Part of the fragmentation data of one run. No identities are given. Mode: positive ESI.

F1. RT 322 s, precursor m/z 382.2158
**major, >40%** 133.0855 144.0773 177.1121
**moderate, 10-40%** 99.0432 100.0501 111.0428 122.0635 124.0797 131.0686 136.9740 155.0697 166.0908 188.1029 214.9877 219.1235 230.9615 248.9712 303.0988

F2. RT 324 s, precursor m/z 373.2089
**major, >40%** 133.0850 144.0764 166.0900
**moderate, 10-40%** 102.0666 124.0810 177.1124 188.1042 221.1396
**minor, <10%** 120.0787 122.0622 134.0880 155.0981 175.0531 178.1135 199.0104 210.1134 287.1425 292.9954

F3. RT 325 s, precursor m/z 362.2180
**major, >40%** 102.0662 124.0796 133.0852
**moderate, 10-40%** 146.0938 155.0987 177.1114
**minor, <10%** 111.0724 134.0872 199.1241 205.0995 220.0867 221.1396

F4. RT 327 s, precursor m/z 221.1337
**major, >40%** 191.0860
**moderate, 10-40%** 115.0541 123.9748 134.9542 143.0484 191.0088 192.0916
**minor, <10%** 96.9383 100.9335 105.0330 114.0468 116.9666 117.0466 132.9605 153.9521 164.0157 178.1398 190.0806

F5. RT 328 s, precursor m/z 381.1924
**major, >40%** 102.0665 133.0850
**moderate, 10-40%** 124.0797 146.0943 177.1116
**minor, <10%** 101.0020 111.0433 111.0718 115.0754 120.0788 131.0701 134.9563 136.9730 172.0762 267.0762 299.0956 303.1007 381.1974

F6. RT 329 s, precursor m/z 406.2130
**major, >40%** 406.2175
**minor, <10%** 122.0639 133.0853 144.0766 166.0897 177.1127 188.1026 210.1167 221.1381 232.1300 247.0305 395.2263 403.2097 403.7104 404.2033 404.7029

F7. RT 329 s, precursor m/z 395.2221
**major, >40%** 133.0854 144.0763 166.0898
**moderate, 10-40%** 102.0664 155.0992 177.1124 188.1031 221.1390
**minor, <10%** 122.0623 124.0799 134.0887 146.0929 149.0237 178.1152 210.1172 232.1296 265.1663

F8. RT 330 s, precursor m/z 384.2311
**major, >40%** 102.0666 133.0854
**moderate, 10-40%** 124.0802 146.0934 155.0986 177.1121
**minor, <10%** 111.0723 131.0704 134.0890 136.9741 143.1174 168.1058 214.9883 221.1387 303.0973 308.9742

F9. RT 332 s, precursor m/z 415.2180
**major, >40%** 149.0231
**moderate, 10-40%** 133.0858 134.9537 180.0780 310.1020
**minor, <10%** 100.0749 130.0612 130.9997 139.0336 144.0803 150.0276 175.0867 177.1143 186.1301 187.0909 270.1275 335.0198 413.7118

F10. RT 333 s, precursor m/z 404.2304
**major, >40%** 102.0662 133.0852
**moderate, 10-40%** 111.0432 118.9829 124.0794 131.0707 134.9779 144.0770 152.9459 177.1131 203.0436 212.9921 309.0846
**minor, <10%** 146.0942 230.9613 247.0748 325.1659 378.1532

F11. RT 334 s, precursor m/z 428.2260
**major, >40%** 428.2304
**minor, <10%** 131.0705 133.0855 144.0764 155.0683 166.0903 177.1116 188.1037 210.1163 221.1398 232.1289 254.1424 417.2398 417.7416 425.2218 425.7244 426.2168 426.7199

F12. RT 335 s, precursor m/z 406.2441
**major, >40%** 102.0663 133.0853
**moderate, 10-40%** 124.0799 146.0938 155.0984 177.1119
**minor, <10%** 111.0718 134.0891 168.1063 175.0978 199.1250 221.1373

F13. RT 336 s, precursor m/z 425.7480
**major, >40%** 133.0860 144.0763 166.0893 177.1127 188.1025
**moderate, 10-40%** 131.0693 210.1161 221.1387 232.1317 254.1413 276.1544 417.2408 417.7418
**minor, <10%** 233.0703 254.9978 307.1360 403.2090 406.2495

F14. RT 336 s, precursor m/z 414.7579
**major, >40%** 133.0850 144.0769 149.0228
**moderate, 10-40%** 102.0668 122.0629 134.0873 166.0898 177.1122 221.1386
**minor, <10%** 120.0799 124.0805 130.0639 132.0798 146.0916 167.0749 178.1155 183.1515 211.1442

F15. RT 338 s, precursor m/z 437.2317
**major, >40%** 133.0853
**moderate, 10-40%** 102.0672 120.0808 124.0799 144.0769 162.0910 177.1120 321.1805
**minor, <10%** 122.0636 134.0927 146.0945 166.0897 221.1403 265.1650 275.1753 279.1699 357.1833 435.2217

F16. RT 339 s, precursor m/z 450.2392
**major, >40%** 450.2438
**minor, <10%** 122.0630 133.0851 144.0764 166.0902 177.1129 188.1030 210.1157 232.1299 439.2534 447.2368 447.7357 448.2292 448.7287

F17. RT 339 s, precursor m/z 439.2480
**major, >40%** 133.0854 144.0761 166.0901 177.1123
**moderate, 10-40%** 102.0665 124.0796 188.1027 210.1152 221.1377
**minor, <10%** 120.0803 122.0623 134.0894 146.0932 155.0983 162.0914 232.1295 321.1815 439.2508

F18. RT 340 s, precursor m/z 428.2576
**major, >40%** 102.0662 133.0854 177.1124
**moderate, 10-40%** 124.0796 146.0933 155.0985 221.1378
**minor, <10%** 111.0718 131.0697 134.0887 168.1057 178.1148 199.1253

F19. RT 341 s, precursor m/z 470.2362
**major, >40%** 133.0852
**moderate, 10-40%** 99.0433 100.0498 102.0674 111.0432 113.0576 122.0644 124.0802 129.0529 131.0697 134.0887 144.0774 155.0687 155.0986 166.0900 177.1117 188.1039 470.2413

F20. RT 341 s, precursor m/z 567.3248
**major, >40%** 133.0850
**moderate, 10-40%** 131.0683 136.0620 177.1146 195.1226 239.1489 243.1265 261.1327 327.2003 375.2075 556.3103 564.8109 567.3255
**minor, <10%** 134.0889 153.0820 188.0692 371.2330 500.7405

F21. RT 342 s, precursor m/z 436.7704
**major, >40%** 133.0856 144.0759 177.1121
**moderate, 10-40%** 102.0663 124.0803 149.0249 155.0984 166.0888 221.1392 228.9282
**minor, <10%** 122.0625 131.0665 134.0887 172.1124 188.1048 227.9199 246.9414 249.0985

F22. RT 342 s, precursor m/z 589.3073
**major, >40%** 133.0852 589.3116
**moderate, 10-40%** 95.0490 99.0425 111.0426 155.0706 177.1129
**minor, <10%** 113.0589 134.0890 137.0585 139.0738 157.0859 178.1146 195.1221 199.0986 243.1259 287.1476 586.3088

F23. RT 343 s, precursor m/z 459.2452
**major, >40%** 133.0850 144.0772 177.1118
**moderate, 10-40%** 102.0656 122.0631 124.0796 166.0897 188.1027 221.1378
**minor, <10%** 111.0728 131.0682 134.0893 146.0906 153.0793 167.0957 210.1139 243.1210 393.2097

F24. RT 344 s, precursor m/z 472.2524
**major, >40%** 472.2568
**minor, <10%** 133.0853 144.0764 166.0902 177.1119 188.1025 210.1163 221.1390 232.1296 254.1425 276.1535 461.2643 461.7660 469.2481 469.7514 470.2425 470.7426

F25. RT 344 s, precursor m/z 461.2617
**major, >40%** 133.0854 144.0765 166.0900 177.1120 188.1033
**moderate, 10-40%** 155.0989 210.1162 221.1380 232.1295 461.2650
**minor, <10%** 102.0661 122.0630 124.0803 131.0691 146.0943 254.1435 265.1631 276.1558

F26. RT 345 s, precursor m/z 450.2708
**major, >40%** 133.0851 177.1120
**moderate, 10-40%** 102.0663 124.0797 146.0929 155.0982 199.1247 221.1389
**minor, <10%** 111.0716 134.0890 168.1071 243.1503

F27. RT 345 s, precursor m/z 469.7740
**major, >40%** 133.0855 144.0768 166.0899 177.1122 210.1160 461.2669
**moderate, 10-40%** 122.0626 124.0804 134.0878 188.1031 221.1400 229.1543 232.1296 254.1432 263.1379 461.7683 469.7777
**minor, <10%** 276.1578

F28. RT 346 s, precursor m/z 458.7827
**major, >40%** 133.0857 144.0767 177.1126
**moderate, 10-40%** 102.0670 166.0890 188.1024 221.1384
**minor, <10%** 107.0681 122.0639 124.0798 131.0687 134.0878 134.9560 146.0960 155.0987 175.0958 230.9580 347.1651

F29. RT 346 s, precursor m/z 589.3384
**major, >40%** 133.0849 177.1119
**moderate, 10-40%** 111.0423 134.0899 155.0714 178.1167 195.1210 283.1761 308.0768 329.1859 371.2271 415.0583 451.6661 512.0725 514.2725 522.2538 522.7533 586.3051

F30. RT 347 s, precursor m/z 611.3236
**major, >40%** 133.0853
**moderate, 10-40%** 131.0690 177.1117 287.1499 611.3245
**minor, <10%** 95.0480 99.0434 111.0444 134.0894 155.0699 175.0970 195.1214 199.0966 239.1493 283.1782 327.2034 331.1774 375.1999

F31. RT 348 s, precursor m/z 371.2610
**major, >40%** 143.1173 147.1124 171.1128 260.1967
**moderate, 10-40%** 129.1014 130.0857 185.1647 213.1593 312.2280 359.2654 371.2658
**minor, <10%** 114.0900 142.0860 144.1206 171.1491 242.1870 261.2006 270.1807

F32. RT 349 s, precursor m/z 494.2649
**major, >40%** 494.2698
**minor, <10%** 133.0851 144.0762 166.0904 177.1127 188.1037 210.1168 211.1446 221.1395 232.1308 254.1427 276.1559 483.2773 483.7799 491.2614 491.7637 492.2582 492.7587

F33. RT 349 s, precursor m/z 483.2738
**major, >40%** 133.0851 144.0764 166.0900 177.1121 188.1034
**moderate, 10-40%** 210.1165 221.1387 232.1298 254.1412 483.2778
**minor, <10%** 102.0668 122.0623 124.0796 146.0920 155.0992 199.1255 265.1641 276.1547

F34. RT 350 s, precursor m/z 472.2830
**major, >40%** 133.0855 177.1116
**moderate, 10-40%** 102.0663 124.0799 146.0928 155.0984 199.1253 221.1379
**minor, <10%** 111.0721 117.0905 131.0695 134.0896 168.1065 175.0973 243.1525 265.1641 371.2670

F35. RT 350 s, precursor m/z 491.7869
**major, >40%** 133.0856 144.0758 166.0905 177.1124
**moderate, 10-40%** 102.0656 124.0811 155.0967 188.1042 199.1261 210.1150 211.1441 221.1393 232.1305 243.1483 254.1413 483.2785 483.7820
**minor, <10%** 134.0882

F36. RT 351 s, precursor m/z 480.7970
**major, >40%** 133.0849 166.0907
**moderate, 10-40%** 102.0666 134.0887 144.0786 146.0944 177.1125 188.1044 197.1300 221.1381 349.1818 425.1491
**minor, <10%** 195.1231 196.0950 199.0942 243.1490 442.3078 462.1593

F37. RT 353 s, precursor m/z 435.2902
**major, >40%** 143.1171 171.1128 435.2949
**moderate, 10-40%** 147.1124 185.1647 213.1596 257.1605 258.1451 270.1817 275.1717 388.2549
**minor, <10%** 129.1017 144.1202 225.1593 242.1500 355.2698 383.2657 389.2589

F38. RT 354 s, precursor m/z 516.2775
**major, >40%** 516.2828
**minor, <10%** 133.0859 144.0760 166.0895 177.1119 188.1027 210.1161 221.1395 232.1292 254.1405 441.2969 505.2925 505.7917 506.2981 513.2711 513.8026 514.2700 514.7715

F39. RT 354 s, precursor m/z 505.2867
**major, >40%** 133.0854 144.0765 166.0903 177.1121 188.1037
**moderate, 10-40%** 210.1164 221.1385 232.1290 254.1412 276.1558 505.2925
**minor, <10%** 102.0665 117.0896 122.0629 124.0793 131.0700 155.0979 503.2649

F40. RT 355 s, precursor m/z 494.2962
**major, >40%** 133.0853 177.1120
**moderate, 10-40%** 102.0666 124.0800 146.0940 155.0977 199.1263 221.1392
**minor, <10%** 111.0719 117.0900 131.0708 134.0885 175.0955 243.1525 265.1626 479.5730 492.2546

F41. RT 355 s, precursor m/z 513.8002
**major, >40%** 133.0851 177.1119
**moderate, 10-40%** 102.0667 124.0800 146.0932 155.0983 199.1256 221.1393
**minor, <10%** 111.0707 131.0706 144.0770 166.0902 175.0964 188.1027 243.1510 265.1645 505.2939 513.8045

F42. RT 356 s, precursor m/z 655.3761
**major, >40%** 133.0853 177.1124
**moderate, 10-40%** 113.0595 131.0691 134.0894 137.0587 175.0979 195.1232 221.1395 239.1501 283.1733 287.1472 327.2027 375.2042
**minor, <10%** 95.0485 111.0443 199.0979 269.1383

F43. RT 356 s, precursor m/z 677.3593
**major, >40%** 133.0852 677.3657
**moderate, 10-40%** 177.1120 221.1379
**minor, <10%** 95.0478 111.0434 131.0690 134.0871 137.0589 155.0708 175.0969 178.1162 195.1227 239.1484 243.1221 283.1744 327.2019 331.1742

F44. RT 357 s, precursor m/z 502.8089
**major, >40%** 133.0850 144.0769 166.0908 501.2609
**moderate, 10-40%** 122.0628 177.1118 188.1046 210.1169 232.1307 265.1638 481.3496 488.5854 499.2489 500.2135
**minor, <10%** 134.0884 263.1080 276.1529 303.0970

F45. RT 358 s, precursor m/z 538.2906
**major, >40%** 538.2961
**minor, <10%** 102.0662 133.0854 144.0760 155.0987 166.0898 177.1128 188.1024 210.1162 221.1386 232.1290 527.3059 527.8063 535.2872 535.7912 535.8187 536.2896 536.3198

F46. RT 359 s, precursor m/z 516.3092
**major, >40%** 133.0855 177.1120
**moderate, 10-40%** 102.0662 124.0798 146.0933 155.0984 199.1252 221.1378 243.1504
**minor, <10%** 111.0727 117.0898 131.0699 134.0889 168.1062 178.1159 265.1650 441.2979

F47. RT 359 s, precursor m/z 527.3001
**major, >40%** 133.0847 144.0760 166.0895 177.1120 188.1030
**moderate, 10-40%** 155.0973 199.1242 210.1160 221.1382 232.1285 254.1425 527.3073
**minor, <10%** 124.0797 134.0864 178.1161 265.1646 276.1542 298.1693

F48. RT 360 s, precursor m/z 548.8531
**major, >40%** 133.0853 144.0762 166.0901 177.1120 188.1031 548.8584
**moderate, 10-40%** 124.0799 155.0990 185.1274 210.1164 221.1377 232.1299 254.1427 388.2554
**minor, <10%** 199.1252 275.1713 299.1707 546.2839

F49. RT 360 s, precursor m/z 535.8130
**major, >40%** 133.0854 177.1120
**moderate, 10-40%** 102.0665 124.0799 146.0930 155.0986 199.1247 221.1384 243.1507
**minor, <10%** 111.0715 117.0901 131.0699 134.0887 168.1064 175.0969 178.1146 265.1648

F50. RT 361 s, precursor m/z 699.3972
**major, >40%** 133.0853
**moderate, 10-40%** 177.1114 221.1378
**minor, <10%** 111.0421 131.0698 175.0965 195.1225 199.0956 219.1218 239.1483 243.1226 265.1638 283.1751 313.1657 327.2035 371.2275 415.2543 419.2290

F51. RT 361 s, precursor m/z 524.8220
**major, >40%** 133.0846 144.0779 177.1129
**moderate, 10-40%** 102.0661 124.0801 129.1012 132.1008 155.0695 155.0980 175.0331 180.0889 188.1041 216.9697 349.1848 388.2494 481.2639 503.6041 521.2517

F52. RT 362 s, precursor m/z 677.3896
**major, >40%** 133.0853
**moderate, 10-40%** 135.0703 177.1127 221.1359 263.1400 441.3006 604.2153
**minor, <10%** 102.0649 131.0714 260.0970 284.0417 287.1483 316.0853 345.1747 415.2593 460.2105 495.1576 666.8791

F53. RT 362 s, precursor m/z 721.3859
**major, >40%** 133.0850 721.3908
**moderate, 10-40%** 131.0700 175.0968 177.1115 283.1751 441.2982
**minor, <10%** 155.0689 195.1229 199.0970 221.1377 239.1493 327.2023 331.1761 371.2306 375.2025 415.2556 442.2984

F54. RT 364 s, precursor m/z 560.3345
**major, >40%** 133.0852 177.1122
**moderate, 10-40%** 102.0663 124.0798 146.0933 155.0984 199.1250 221.1385 243.1513
**minor, <10%** 111.0717 117.0906 131.0697 134.0884 166.0891 175.0968 178.1157 265.1655 309.1900

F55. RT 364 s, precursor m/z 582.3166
**major, >40%** 582.3218
**minor, <10%** 133.0851 144.0756 166.0899 177.1119 188.1027 210.1159 221.1381 232.1283 254.1444 276.1553 303.0984 571.3309 571.8329 579.3127 579.8436 580.3483

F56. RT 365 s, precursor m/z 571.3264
**major, >40%** 133.0856 144.0762 166.0900 177.1119 188.1033
**moderate, 10-40%** 210.1164 221.1380 232.1292 254.1432 276.1561 298.1687 571.3295
**minor, <10%** 102.0663 122.0633 124.0792 131.0694 134.0888 265.1641

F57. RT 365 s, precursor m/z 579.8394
**major, >40%** 133.0852 144.0760 166.0902 177.1123 188.1032 571.3298 579.8444
**moderate, 10-40%** 102.0661 143.0800 171.0768 210.1149 232.1297 254.1419 275.1722 303.0998 388.2549 492.3156 571.8328

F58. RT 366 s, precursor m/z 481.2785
**major, >40%** 133.0847
**moderate, 10-40%** 177.1122 195.1199 197.1283 199.0985 221.1366 270.3101 371.2288 441.2918 481.2814
**minor, <10%** 157.0834 166.0903 175.0974 283.1780 327.1983 478.9117 479.2629 479.7662

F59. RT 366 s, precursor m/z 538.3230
**major, >40%** 133.0853 177.1133
**moderate, 10-40%** 517.9432
**minor, <10%** 99.0440 122.0806 124.0784 131.0697 134.0870 144.0794 155.0986 175.0958 437.2324 481.2635 483.9285 518.2743 523.2637 523.5953 536.2828

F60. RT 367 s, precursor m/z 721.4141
**major, >40%** 133.0850 441.2975
**moderate, 10-40%** 177.1112 442.3043
**minor, <10%** 99.0426 113.0581 175.0960 199.0964 221.1390 265.1665 269.1404 283.1732 287.1507 371.2292 419.2218 441.3563 443.3057 459.2818

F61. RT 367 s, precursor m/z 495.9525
**major, >40%** 133.0855 185.1284
**moderate, 10-40%** 129.1019 131.1168 143.1179 171.1124 177.1116 185.1645 186.1322 213.1597 239.1493 256.2015 257.1618 258.1461 275.1725 284.1975 388.2562 491.8362

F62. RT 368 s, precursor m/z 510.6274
**major, >40%** 133.0850 177.1119
**moderate, 10-40%** 155.0981
**minor, <10%** 102.0667 131.0700 134.0888 151.0948 155.0694 195.1227 221.1379 239.1479 265.1647 283.1743 327.2025 371.2270 415.2542 459.2811 503.3056

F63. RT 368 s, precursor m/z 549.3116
**major, >40%** 133.0856 547.2930 547.6286
**moderate, 10-40%** 102.0662 137.0596 144.0761 147.1129 153.0464 177.1124 213.1605 349.1834 437.2379 472.3527 481.2643 525.2875 545.2745 545.6257 545.9541

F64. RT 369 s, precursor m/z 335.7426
**major, >40%** 147.1122 171.1493 185.1649 213.1597 260.1972
**moderate, 10-40%** 129.1016 130.0858 199.1444
**minor, <10%** 143.1540 148.1157 172.1530 186.1685 200.1467 214.1627 242.1863 261.2001 312.2291 326.2451

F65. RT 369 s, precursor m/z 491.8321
**major, >40%** 185.1281 491.8372
**moderate, 10-40%** 256.2019 275.1714 284.1963 388.2548
**minor, <10%** 131.1175 143.1173 147.1125 185.1649 213.1596 242.1499 257.1607 258.1458 355.2695 383.2656 435.2958 487.3242

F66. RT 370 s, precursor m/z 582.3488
**major, >40%** 133.0853 177.1127
**moderate, 10-40%** 102.0664 124.0797 155.0989 199.1249 221.1379 243.1509 303.0994
**minor, <10%** 117.0906 131.0702 134.0877 146.0920 265.1635 304.1042 309.1878 335.7464 397.2427

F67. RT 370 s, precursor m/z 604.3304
**major, >40%** 133.0854 177.1120 604.3355
**moderate, 10-40%** 102.0668 124.0799 146.0937 155.0987 199.1250 221.1384 243.1522 265.1644
**minor, <10%** 111.0716 117.0901 131.0695 134.0888 168.1063 175.0972 190.1193

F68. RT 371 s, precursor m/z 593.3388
**major, >40%** 133.0854 166.0906 177.1120 591.3181 591.6519
**moderate, 10-40%** 117.0900 131.0691 144.0766 188.1030 221.1361 232.1312 254.1429 545.2896 547.2938 547.9584 590.3144 591.3824 593.3476

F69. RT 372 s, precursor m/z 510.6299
**major, >40%** 133.0850 228.0981 327.1653 388.2553 426.2343 508.2671
**moderate, 10-40%** 114.0542 147.1127 177.1139 213.1578 258.1466 275.1705 299.1715 328.1673 389.2576 427.2372 487.3254 508.7675

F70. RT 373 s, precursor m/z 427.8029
**major, >40%** 124.0797 133.0850 144.0763 425.2291
**moderate, 10-40%** 102.0659 146.0933 166.0894 177.1127 188.1030 425.8964
**minor, <10%** 131.0578 134.0907 155.0982 210.1167 219.0798 221.1385 423.8921 424.2244

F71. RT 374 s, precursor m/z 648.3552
**major, >40%** 648.3612
**minor, <10%** 102.0669 133.0852 144.0767 146.0935 166.0901 177.1127 188.1043 210.1162 221.1383 232.1295 254.1431 276.1575 637.3697 637.8743 645.3558 645.8839 646.3845

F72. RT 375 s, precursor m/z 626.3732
**major, >40%** 133.0852 177.1121
**moderate, 10-40%** 102.0662 124.0798 146.0929 155.0984 199.1252 221.1382 243.1519
**minor, <10%** 117.0893 131.0701 168.1069 175.0963 178.1155 190.1203 265.1637 287.1779 309.1922

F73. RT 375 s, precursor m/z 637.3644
**major, >40%** 133.0856 144.0764 166.0905 177.1124
**moderate, 10-40%** 117.0906 188.1029 210.1160 221.1392 232.1299 254.1428 276.1551 637.3689
**minor, <10%** 122.0635 175.0976 178.1176 243.1500 265.1648 298.1683

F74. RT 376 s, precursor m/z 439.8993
**major, >40%** 133.0854 144.0766 166.0902 439.9052
**moderate, 10-40%** 102.0665 124.0798 146.0926 155.0986 177.1121 188.1026 210.1162 221.1388 232.1296 437.9008 438.2329
**minor, <10%** 168.1056 199.1254 254.1415

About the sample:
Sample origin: Photorhabdus or Xenorhabdus
MS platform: impact
Preparation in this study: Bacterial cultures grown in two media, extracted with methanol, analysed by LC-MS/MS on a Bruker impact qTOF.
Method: Bruker impact qTOF LC-MS/MS
Extract: methanol
Material: bacterial culture extract
Study: PhotoXeno Thai screen
